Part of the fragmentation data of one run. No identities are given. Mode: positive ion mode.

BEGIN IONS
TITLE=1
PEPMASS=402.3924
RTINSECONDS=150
85.029 8
89.056 4
132.099 11
150.116 15
160.046 4
343.284 4
358.364 11
402.396 100
END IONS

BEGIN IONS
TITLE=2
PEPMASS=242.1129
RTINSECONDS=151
56.052 33
110.064 100
110.077 33
END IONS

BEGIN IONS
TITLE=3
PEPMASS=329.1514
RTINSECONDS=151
93.068 15
98.983 100
98.993 29
116.010 15
174.992 15
240.061 15
241.039 15
268.261 15
269.024 15
311.121 15
END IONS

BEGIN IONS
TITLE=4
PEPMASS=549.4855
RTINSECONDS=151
57.069 6
67.050 6
69.069 6
71.082 6
71.089 12
81.066 6
83.083 12
85.095 6
93.067 6
95.088 12
107.086 6
109.096 6
123.116 6
125.124 6
135.110 6
137.127 6
149.126 6
163.152 6
184.067 12
219.210 6
237.208 12
237.219 6
239.225 12
239.240 12
265.255 6
379.066 12
547.847 6
549.480 100
END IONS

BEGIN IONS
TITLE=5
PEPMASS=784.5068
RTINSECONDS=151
89.065 10
133.086 20
133.096 5
146.983 10
177.123 15
184.074 100
353.211 5
353.235 5
397.237 5
441.270 5
503.319 5
600.472 5
600.510 5
601.509 5
641.432 5
679.434 5
700.480 10
700.521 10
724.481 5
725.419 10
725.464 20
766.306 5
767.407 5
767.446 30
767.497 15
782.134 5
784.497 89
END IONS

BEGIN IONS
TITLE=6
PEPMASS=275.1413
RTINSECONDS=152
95.070 50
110.075 100
111.081 100
172.115 50
END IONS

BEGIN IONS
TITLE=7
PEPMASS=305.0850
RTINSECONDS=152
86.065 33
116.051 33
159.023 100
173.044 67
173.053 33
END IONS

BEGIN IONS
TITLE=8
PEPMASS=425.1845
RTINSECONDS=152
42.039 6
59.059 100
END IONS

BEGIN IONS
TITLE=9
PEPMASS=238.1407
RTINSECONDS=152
59.049 100
87.044 33
88.071 33
211.073 33
END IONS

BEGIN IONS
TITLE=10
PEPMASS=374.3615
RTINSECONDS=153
70.065 6
132.100 12
150.100 6
150.124 6
160.040 12
330.317 12
330.338 6
374.356 100
END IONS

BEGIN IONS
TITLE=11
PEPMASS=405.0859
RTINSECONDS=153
405.076 100
405.095 100
405.129 100
405.296 100
END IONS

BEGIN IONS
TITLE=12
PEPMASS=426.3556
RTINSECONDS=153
59.056 11
60.083 33
81.066 11
85.029 100
133.081 11
135.115 11
144.101 11
157.050 22
255.157 11
265.243 11
283.187 11
426.350 74
END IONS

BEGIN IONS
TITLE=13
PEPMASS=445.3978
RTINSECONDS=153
73.044 25
87.043 25
88.038 50
89.060 50
124.081 25
133.089 25
340.999 25
341.025 75
358.359 75
358.385 50
358.396 75
427.282 25
445.392 100
END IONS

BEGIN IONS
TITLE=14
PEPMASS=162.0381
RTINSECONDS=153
46.976 67
53.037 100
70.065 33
87.023 33
89.022 100
107.064 67
116.034 100
116.042 67
117.044 67
134.065 100
145.032 33
END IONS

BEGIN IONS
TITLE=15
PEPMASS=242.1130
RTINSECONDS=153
83.059 100
86.092 100
104.107 100
109.096 100
121.097 100
END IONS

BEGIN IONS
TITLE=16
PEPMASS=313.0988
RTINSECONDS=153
91.048 33
93.069 33
136.058 100
END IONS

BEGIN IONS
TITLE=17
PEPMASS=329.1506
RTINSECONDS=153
93.068 25
98.977 100
107.080 25
124.037 25
211.020 25
211.034 25
211.049 25
213.054 50
222.059 25
269.035 25
END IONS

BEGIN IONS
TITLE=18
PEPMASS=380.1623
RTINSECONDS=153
46.066 100
89.056 5
91.047 5
114.036 10
133.079 5
160.044 38
176.074 28
189.067 5
203.994 5
204.024 10
205.009 5
238.021 5
239.028 10
END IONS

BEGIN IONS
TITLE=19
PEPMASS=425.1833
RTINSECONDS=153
42.037 10
59.058 100
160.042 21
184.088 10
322.316 21
425.188 10
END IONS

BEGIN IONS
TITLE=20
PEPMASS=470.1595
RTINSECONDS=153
136.059 100
END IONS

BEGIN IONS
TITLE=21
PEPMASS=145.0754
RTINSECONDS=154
62.926 50
77.033 50
91.052 100
91.059 50
117.063 50
118.058 50
118.071 100
128.043 50
END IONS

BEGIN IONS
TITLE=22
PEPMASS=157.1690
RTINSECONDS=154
55.052 33
69.071 33
73.082 33
82.053 33
83.057 67
130.065 100
140.053 33
END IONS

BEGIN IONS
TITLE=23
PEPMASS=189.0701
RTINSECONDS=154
43.018 33
69.040 33
70.066 67
107.060 100
111.977 33
114.040 67
130.070 33
143.068 33
148.081 33
153.997 67
END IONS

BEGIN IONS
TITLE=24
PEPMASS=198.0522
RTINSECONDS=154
198.178 100
END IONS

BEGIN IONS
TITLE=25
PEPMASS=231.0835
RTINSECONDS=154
67.053 50
149.066 100
171.049 100
171.059 50
END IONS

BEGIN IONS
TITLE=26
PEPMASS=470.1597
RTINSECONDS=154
136.058 100
END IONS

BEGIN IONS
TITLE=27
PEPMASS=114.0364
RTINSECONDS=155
44.010 100
44.056 100
44.980 100
55.054 100
58.993 100
79.050 100
END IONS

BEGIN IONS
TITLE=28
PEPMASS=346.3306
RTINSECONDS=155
88.072 25
132.104 100
150.112 75
284.299 50
302.293 25
END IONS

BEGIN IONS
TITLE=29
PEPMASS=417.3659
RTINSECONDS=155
88.033 33
296.240 67
314.139 33
330.328 100
330.340 67
330.358 67
END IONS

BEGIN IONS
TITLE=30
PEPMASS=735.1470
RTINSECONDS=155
184.065 13
186.076 7
379.096 20
385.035 7
550.479 7
560.068 13
560.128 7
691.508 7
735.152 100
END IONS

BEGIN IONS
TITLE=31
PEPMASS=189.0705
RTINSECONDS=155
43.016 25
66.031 50
87.027 25
106.063 25
107.060 100
114.028 25
114.040 75
116.048 25
134.057 25
143.056 25
146.056 25
148.091 25
153.994 25
154.004 25
160.040 25
174.119 25
END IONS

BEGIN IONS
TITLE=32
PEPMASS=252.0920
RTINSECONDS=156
101.060 20
136.059 20
145.075 20
165.051 40
174.108 40
207.093 20
210.119 20
237.068 100
237.085 20
END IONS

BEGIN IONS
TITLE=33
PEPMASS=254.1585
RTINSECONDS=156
106.081 100
119.040 100
136.059 100
END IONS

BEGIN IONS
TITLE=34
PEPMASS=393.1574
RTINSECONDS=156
42.033 23
59.062 100
335.296 8
END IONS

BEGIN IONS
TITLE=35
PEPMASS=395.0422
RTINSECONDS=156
59.057 100
89.059 50
219.985 100
395.047 100
END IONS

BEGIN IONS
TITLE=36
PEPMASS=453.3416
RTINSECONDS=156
83.085 18
203.998 18
210.151 18
219.979 18
336.210 18
336.241 18
395.031 18
395.047 18
435.325 92
453.343 100
END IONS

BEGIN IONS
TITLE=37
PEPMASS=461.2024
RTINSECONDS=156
99.047 100
309.131 100
326.132 100
432.156 100
432.182 100
453.352 100
END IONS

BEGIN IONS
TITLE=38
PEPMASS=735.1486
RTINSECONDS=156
184.076 33
379.058 22
379.080 22
560.085 33
560.098 33
717.425 11
732.811 11
735.152 100
END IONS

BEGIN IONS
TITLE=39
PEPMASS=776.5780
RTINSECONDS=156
184.078 100
387.296 10
390.264 10
522.368 21
735.144 10
758.508 10
758.577 21
END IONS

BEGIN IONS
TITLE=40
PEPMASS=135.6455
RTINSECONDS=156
65.014 5
67.029 12
92.024 20
94.041 5
119.037 100
END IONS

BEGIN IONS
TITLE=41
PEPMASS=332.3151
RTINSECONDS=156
85.105 33
132.100 100
150.111 67
200.046 33
240.265 33
288.289 67
288.306 67
END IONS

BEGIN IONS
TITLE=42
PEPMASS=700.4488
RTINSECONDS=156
86.095 5
184.065 11
311.250 11
495.409 5
515.377 5
517.360 5
517.386 16
517.408 16
640.355 5
641.390 36
641.447 5
697.489 11
700.454 100
END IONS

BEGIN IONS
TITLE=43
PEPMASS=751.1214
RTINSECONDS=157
184.074 25
379.055 25
395.036 75
576.040 25
692.473 25
700.420 25
700.446 25
700.517 25
751.130 100
END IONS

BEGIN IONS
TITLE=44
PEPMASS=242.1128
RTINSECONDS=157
84.043 50
110.069 100
END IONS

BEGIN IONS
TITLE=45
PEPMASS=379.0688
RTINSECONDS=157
62.977 6
89.052 6
116.052 13
204.002 100
220.008 6
238.027 60
263.995 6
317.055 6
379.071 19
END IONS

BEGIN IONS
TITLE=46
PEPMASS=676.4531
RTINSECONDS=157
184.074 100
676.444 85
END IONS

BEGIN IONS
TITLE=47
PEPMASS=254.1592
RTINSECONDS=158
70.063 50
87.037 50
88.075 100
106.081 50
106.089 50
109.107 50
119.086 50
162.120 50
END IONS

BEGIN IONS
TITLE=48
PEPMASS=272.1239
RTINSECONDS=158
55.015 33
59.053 33
70.063 67
85.029 33
91.055 33
93.069 67
123.055 67
123.064 67
136.054 33
138.089 33
140.073 100
140.088 67
140.098 33
165.062 33
230.148 67
237.074 33
END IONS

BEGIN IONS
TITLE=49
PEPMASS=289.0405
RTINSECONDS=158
76.036 25
87.979 100
116.019 25
128.141 25
186.141 25
END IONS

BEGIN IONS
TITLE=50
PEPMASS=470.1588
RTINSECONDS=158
136.058 100
END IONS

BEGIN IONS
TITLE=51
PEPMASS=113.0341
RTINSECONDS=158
40.016 19
42.034 15
43.018 19
43.029 15
44.013 10
53.003 10
67.032 5
68.011 15
70.027 89
70.065 5
77.037 5
81.058 5
95.019 10
96.009 100
113.034 5
END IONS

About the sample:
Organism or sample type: Homo sapiens
Acquired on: ABI Sciex 6600 TripleTOF
Genotype: circLARP2 knockout
Strain: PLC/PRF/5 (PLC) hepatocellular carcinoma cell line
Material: Cultured cells
Run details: chromatography: HILIC; ACQUITY UPLC BEH Amide (100 x 2.1mm,1.7um)
Dataset: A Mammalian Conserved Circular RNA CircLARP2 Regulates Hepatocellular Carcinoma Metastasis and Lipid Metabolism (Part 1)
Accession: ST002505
